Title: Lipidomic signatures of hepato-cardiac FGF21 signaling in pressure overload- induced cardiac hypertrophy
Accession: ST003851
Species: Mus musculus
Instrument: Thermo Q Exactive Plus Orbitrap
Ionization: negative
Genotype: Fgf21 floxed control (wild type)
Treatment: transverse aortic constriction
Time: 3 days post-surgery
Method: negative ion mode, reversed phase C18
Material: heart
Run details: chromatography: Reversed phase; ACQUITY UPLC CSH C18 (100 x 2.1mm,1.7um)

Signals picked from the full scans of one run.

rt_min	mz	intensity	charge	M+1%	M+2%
9.46	349.013	1.5e5	-	-	-
9.46	463.226	9.4e4	-	-	-
9.47	661.031	8.0e4	-	-	-
9.49	761.533	1.1e5	-	-	-
9.49	391.227	9.4e4	-	-	-
9.49	525.020	8.0e4	-	-	-
9.49	202.996	6.4e4	-	-	-
9.50	938.471	2.4e5	-	-	-
9.50	317.006	1.0e5	-	-	-
9.51	399.010	1.2e5	-	-	-
9.51	417.000	8.1e4	-	-	-
9.51	637.033	7.6e4	-	-	-
9.53	875.476	1.9e5	1	52	-
9.53	495.029	1.4e5	-	-	-
9.53	936.433	1.4e5	-	-	-
9.53	859.532	1.3e5	-	-	-
9.53	609.039	1.1e5	-	-	-
9.53	187.941	1.0e5	-	-	-
9.53	285.001	7.7e4	-	-	-
9.53	557.026	7.2e4	-	-	-
9.53	481.013	6.8e4	-	-	-
9.54	700.530	2.3e5	-	-	-
9.54	737.532	1.1e5	-	-	-
9.54	485.025	1.0e5	-	-	-
9.54	258.901	1.0e5	-	-	-
9.54	367.004	8.5e4	-	-	-
9.54	853.645	7.6e4	-	-	-
9.54	331.023	7.4e4	-	-	-
9.54	409.014	7.0e4	-	-	-
9.54	659.036	6.9e4	-	-	-
9.54	673.032	6.7e4	-	-	-
9.55	200.858	3.1e5	-	-	-
9.55	916.482	2.3e5	1	78	-
9.55	779.566	1.2e5	-	-	-
9.55	235.003	1.1e5	-	-	-
9.55	445.032	1.0e5	-	-	-
9.55	332.999	7.1e4	-	-	-
9.55	230.987	6.8e4	-	-	-
9.55	581.025	6.3e4	-	-	-
9.55	169.086	6.3e4	-	-	-
9.56	848.456	1.7e5	-	-	-
9.56	858.528	1.5e5	-	-	-
9.56	746.714	1.1e5	1	65	-
9.56	245.004	1.1e5	-	-	-
9.56	212.997	1.0e5	-	-	-
9.56	745.708	9.7e4	-	-	-
9.56	483.009	9.4e4	-	-	-
9.56	297.163	8.2e4	-	-	-
9.56	431.017	7.7e4	-	-	-
9.56	505.012	7.1e4	-	-	-
9.57	736.530	2.3e5	-	-	-
9.57	447.028	9.1e4	-	-	-
9.57	477.018	7.9e4	-	-	-
9.57	625.517	7.7e4	-	-	-
9.57	535.022	7.4e4	-	-	-
9.59	722.503	1.4e5	1	50	-
9.59	906.624	1.3e5	1	79	-
9.59	625.050	7.5e4	-	-	-
9.59	639.066	6.5e4	-	-	-
9.60	575.053	8.0e4	-	-	-
9.60	517.012	7.7e4	-	-	-
9.60	679.059	7.6e4	-	-	-
9.60	239.014	6.9e4	-	-	-
9.60	305.003	6.5e4	-	-	-
9.60	1029.539	6.5e4	-	-	-
9.61	212.910	1.5e5	-	-	-
9.61	152.996	1.1e5	-	-	-
9.61	643.041	8.0e4	-	-	-
9.61	230.988	7.0e4	-	-	-
9.63	818.574	2.1e5	1	47	-
9.63	218.988	1.5e5	-	-	-
9.63	419.033	9.8e4	-	-	-
9.63	897.459	8.6e4	-	-	-
9.64	726.547	1.3e5	1	44	-
9.64	319.003	8.4e4	-	-	-
9.64	789.614	8.2e4	-	-	-
9.64	772.596	6.6e4	-	-	-
9.64	607.059	6.3e4	-	-	-
9.65	777.614	2.8e5	1	54	-
9.65	351.009	1.1e5	-	-	-
9.65	215.013	8.0e4	-	-	-
9.65	471.009	6.8e4	-	-	-
9.66	341.004	1.3e5	-	-	-
9.66	451.039	1.0e5	-	-	-
9.66	274.996	7.0e4	-	-	-
9.67	762.546	2.4e5	1	63	-
9.67	768.548	8.9e4	-	-	-
9.67	427.022	7.3e4	-	-	-
9.67	255.006	7.0e4	-	-	-
9.67	493.050	6.7e4	-	-	-
9.68	281.006	6.6e4	-	-	-
9.69	303.008	9.0e4	-	-	-
9.69	461.044	7.7e4	-	-	-
9.69	164.996	6.6e4	-	-	-
9.70	209.004	1.1e5	-	-	-
9.70	201.940	7.2e4	-	-	-
9.70	581.025	6.4e4	-	-	-
9.71	838.597	2.0e5	1	70	-
9.71	160.892	1.1e5	-	-	-
9.71	212.997	9.4e4	-	-	-
9.71	497.025	9.3e4	-	-	-
9.71	202.939	8.7e4	-	-	-
9.71	537.018	7.1e4	-	-	-
9.72	980.524	2.1e5	-	-	-
9.72	162.892	1.3e5	-	-	-
9.72	339.009	1.2e5	-	-	-
9.72	465.018	1.0e5	-	-	-
9.72	816.451	8.4e4	-	-	-
9.72	541.031	7.4e4	-	-	-
9.72	389.006	7.2e4	-	-	-
9.72	178.977	6.9e4	-	-	-
9.73	792.578	1.7e5	1	38	-
9.73	173.925	1.4e5	-	-	-
9.73	152.996	1.1e5	-	-	-
9.73	365.025	1.1e5	-	-	-
9.73	433.012	9.8e4	-	-	-
9.73	501.037	9.2e4	-	-	-
9.73	543.047	8.1e4	-	-	-
9.73	421.012	6.7e4	-	-	-
9.74	898.581	1.5e5	-	-	-
9.74	156.894	8.4e4	-	-	-
9.74	315.008	8.2e4	-	-	-
9.74	435.008	8.0e4	-	-	-
9.75	944.570	1.9e5	1	75	-
9.75	159.893	9.8e4	-	-	-
9.75	726.535	8.1e4	-	-	-
9.75	221.004	6.6e4	-	-	-
9.75	240.990	6.6e4	-	-	-
9.77	770.572	2.6e5	1	57	-
9.77	467.034	7.9e4	-	-	-
9.77	413.006	7.6e4	-	-	-
9.77	269.006	6.6e4	-	-	-
9.77	639.029	6.5e4	-	-	-
9.77	305.003	6.3e4	-	-	-
9.78	978.524	2.1e5	-	-	-
9.78	212.997	1.2e5	-	-	-
9.78	820.565	1.2e5	-	-	-
9.78	363.009	7.5e4	-	-	-
9.78	573.038	6.9e4	-	-	-
9.78	633.037	6.7e4	-	-	-
9.78	379.021	6.6e4	-	-	-
9.78	595.040	6.5e4	-	-	-
9.79	778.541	2.0e5	1	48	-
9.79	899.584	8.2e4	-	-	-
9.79	467.014	6.9e4	-	-	-
9.79	864.456	6.8e4	-	-	-
9.80	746.514	1.0e5	-	-	-
9.80	245.004	9.5e4	-	-	-
9.80	257.005	8.1e4	-	-	-
9.80	593.044	7.8e4	-	-	-
9.80	320.998	6.7e4	-	-	-
9.80	164.894	6.5e4	-	-	-
9.80	657.057	6.4e4	-	-	-
9.81	858.616	2.2e5	-	-	-
9.81	241.010	1.5e5	-	-	-
9.81	323.014	1.4e5	-	-	-
9.81	337.030	1.1e5	-	-	-
9.81	230.988	8.5e4	-	-	-
9.81	847.583	8.3e4	-	-	-
9.81	223.019	7.2e4	-	-	-
9.81	313.012	6.8e4	-	-	-
9.81	331.003	6.7e4	-	-	-
9.81	459.028	6.7e4	-	-	-
9.81	525.056	6.4e4	-	-	-
9.82	340.860	1.3e5	-	-	-
9.82	401.006	1.1e5	-	-	-
9.82	981.526	9.2e4	-	-	-
9.82	371.015	9.0e4	-	-	-
9.82	397.031	8.2e4	-	-	-
9.82	429.037	7.8e4	-	-	-
9.82	565.049	7.7e4	-	-	-
9.82	307.002	7.2e4	-	-	-
9.82	397.012	7.2e4	-	-	-
9.82	276.992	7.2e4	-	-	-
9.82	463.040	7.1e4	-	-	-
9.82	319.039	6.7e4	-	-	-
9.83	355.020	1.8e5	-	-	-
9.83	187.977	1.3e5	-	-	-
9.83	800.561	1.1e5	-	-	-
9.83	206.972	9.3e4	-	-	-
9.83	308.998	9.2e4	-	-	-
9.83	238.995	9.2e4	-	-	-
9.83	611.034	8.3e4	-	-	-
9.83	289.012	7.6e4	-	-	-
9.83	531.027	7.3e4	-	-	-
9.83	182.986	7.3e4	-	-	-
9.83	195.007	6.7e4	-	-	-
9.84	865.454	1.6e5	-	-	-
9.84	226.994	1.4e5	-	-	-
9.84	291.008	1.4e5	-	-	-
9.84	250.995	1.3e5	-	-	-
9.84	212.997	1.0e5	-	-	-
9.84	853.645	8.0e4	-	-	-
9.84	353.005	7.6e4	-	-	-
9.84	301.012	7.4e4	-	-	-
9.84	336.994	7.2e4	-	-	-
9.84	222.884	6.8e4	-	-	-
9.84	433.049	6.5e4	-	-	-
9.84	401.043	6.5e4	-	-	-
9.84	343.853	6.4e4	-	-	-
